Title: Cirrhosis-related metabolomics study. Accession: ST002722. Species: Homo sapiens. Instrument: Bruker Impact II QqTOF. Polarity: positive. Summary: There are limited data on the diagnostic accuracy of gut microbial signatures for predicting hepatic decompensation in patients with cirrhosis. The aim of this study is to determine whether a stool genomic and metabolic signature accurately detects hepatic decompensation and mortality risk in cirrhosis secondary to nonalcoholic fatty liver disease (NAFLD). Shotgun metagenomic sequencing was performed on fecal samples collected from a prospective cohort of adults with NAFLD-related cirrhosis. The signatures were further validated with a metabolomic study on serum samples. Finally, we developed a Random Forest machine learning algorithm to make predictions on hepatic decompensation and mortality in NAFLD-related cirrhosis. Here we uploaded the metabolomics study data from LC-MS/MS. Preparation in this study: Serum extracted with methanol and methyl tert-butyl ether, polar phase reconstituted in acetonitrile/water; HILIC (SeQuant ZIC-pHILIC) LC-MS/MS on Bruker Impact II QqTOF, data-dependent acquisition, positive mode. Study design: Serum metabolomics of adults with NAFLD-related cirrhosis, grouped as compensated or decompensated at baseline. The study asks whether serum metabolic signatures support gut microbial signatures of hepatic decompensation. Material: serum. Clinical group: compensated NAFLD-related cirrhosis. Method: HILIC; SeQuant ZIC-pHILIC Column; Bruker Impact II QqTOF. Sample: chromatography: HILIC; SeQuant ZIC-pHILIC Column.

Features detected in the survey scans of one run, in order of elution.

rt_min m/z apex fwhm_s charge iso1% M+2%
5.36 899.633 1.2e4 18 1 55 27
5.36 467.349 8.1e3 24 1 31 -
5.36 432.312 6.3e3 24 1 36 -
5.36 945.653 4.5e3 27 1 71 -
5.41 750.434 4.1e3 18 1 48 -
5.41 821.570 2.7e3 33 - - -
5.46 243.134 1.2e4 12 - - -
5.52 209.101 3.3e4 12 - - -
5.52 782.565 6.3e3 21 - - -
5.52 806.563 4.1e3 33 1 44 -
5.52 784.583 3.0e3 18 1 46 -
5.52 777.542 2.7e3 45 2 47 -
5.52 789.550 2.6e3 36 2 76 -
5.57 146.080 1.3e4 12 - - -
5.57 701.561 3.1e3 93 - - -
5.62 265.119 4.2e4 9 1 17 -
5.62 130.049 6.0e3 15 - - -
5.67 496.341 4.9e5 75 1 24 5
5.67 520.341 1.6e5 66 1 28 -
5.67 522.356 8.2e4 77 1 28 -
5.67 524.372 5.2e4 93 - - -
5.67 991.671 4.8e4 21 1 57 22
5.67 544.341 4.3e4 58 1 34 18
5.67 494.325 1.8e4 72 1 31 -
5.67 961.650 9.3e3 12 1 54 32
5.67 568.341 6.8e3 52 1 44 -
5.67 510.357 5.7e3 88 1 35 -
5.67 518.325 4.8e3 82 1 32 -
5.67 475.208 4.5e3 9 - - -
5.67 985.648 3.6e3 12 1 68 77
5.67 526.378 3.6e3 88 - - -
5.67 570.354 3.2e3 47 1 40 -
5.67 480.346 2.8e3 80 - - -
5.67 542.326 2.7e3 38 - - -
5.72 466.317 1.3e4 12 - - -
5.72 478.294 1.0e4 18 1 27 -
5.72 468.310 8.7e3 63 1 29 7
5.72 502.294 8.3e3 15 - - -
5.72 482.325 7.9e3 55 - - -
5.72 483.340 7.5e3 12 - - -
5.72 564.288 6.9e3 12 - - -
5.72 480.309 4.6e3 21 1 30 -
5.72 973.623 2.7e3 15 1 53 -
5.77 100.076 1.2e4 12 - - -
5.77 214.089 1.1e4 41 1 13 6
5.77 454.294 5.4e3 24 1 30 -
5.77 586.360 2.6e3 24 1 38 -
5.82 512.336 1.1e4 38 1 25 -
5.82 73.065 3.0e3 82 - - -
5.86 151.097 6.6e3 41 - - -
5.91 525.375 1.5e4 91 - - -
6.01 643.381 3.3e3 20 1 57 -
6.06 504.266 5.0e3 23 1 23 -
6.06 632.402 3.0e3 17 1 46 -
6.06 220.117 2.6e3 17 - - -
6.20 132.064 3.5e3 25 - - -
6.20 114.055 3.1e3 17 - - -
6.30 154.058 2.8e3 11 - - -
6.39 460.241 1.1e4 22 1 24 -
6.39 151.059 3.2e3 11 - - -
6.48 120.065 1.3e4 25 - - -
6.48 482.360 3.0e3 87 - - -
6.57 344.139 8.0e3 20 1 15 -
6.62 111.117 3.0e3 15 - - -
6.67 240.102 5.0e3 15 1 18 -
6.67 643.381 4.4e3 20 1 44 19
6.77 416.214 2.7e4 20 1 21 5
6.77 626.355 3.7e3 17 1 36 -
6.82 186.111 3.5e3 11 - - -
6.82 162.056 2.9e3 19 - - -
6.90 181.051 1.2e4 10 - - -
6.90 163.041 3.3e3 10 - - -
6.90 760.583 2.8e3 108 - - -
6.98 113.034 1.3e4 10 - - -
7.03 245.077 4.0e3 13 - - -
7.12 137.044 1.8e5 12 1 6 -
7.14 121.071 3.4e4 14 1 3 -
7.19 338.089 3.4e3 11 1 21 -
7.24 372.188 1.4e4 29 1 17 6
7.24 377.143 1.1e4 16 1 16 -
7.30 247.144 6.9e3 22 1 14 -
7.30 153.039 6.2e3 9 - - -
7.44 622.293 9.6e3 15 1 30 -
7.54 132.101 3.2e3 31 - - -
7.63 148.041 1.2e4 22 1 6 6
7.68 130.049 6.8e4 18 1 6 1
7.68 137.044 1.2e4 12 - - -
7.68 84.045 5.2e3 19 - - -
7.68 178.085 4.8e3 15 - - -
7.73 158.116 4.2e4 16 1 8 -
7.78 328.161 1.8e4 14 1 16 -
7.78 224.127 5.9e3 14 1 14 -
7.78 311.134 3.3e3 14 - - -
7.83 578.266 4.8e3 14 1 31 -
7.86 333.117 2.7e3 17 1 21 -
7.96 144.100 6.5e5 11 1 7 1
7.96 287.197 2.6e4 9 1 18 -
8.01 864.409 5.9e3 17 1 51 16
8.02 130.085 5.6e4 9 1 7 -
8.06 187.070 1.2e4 14 1 9 -
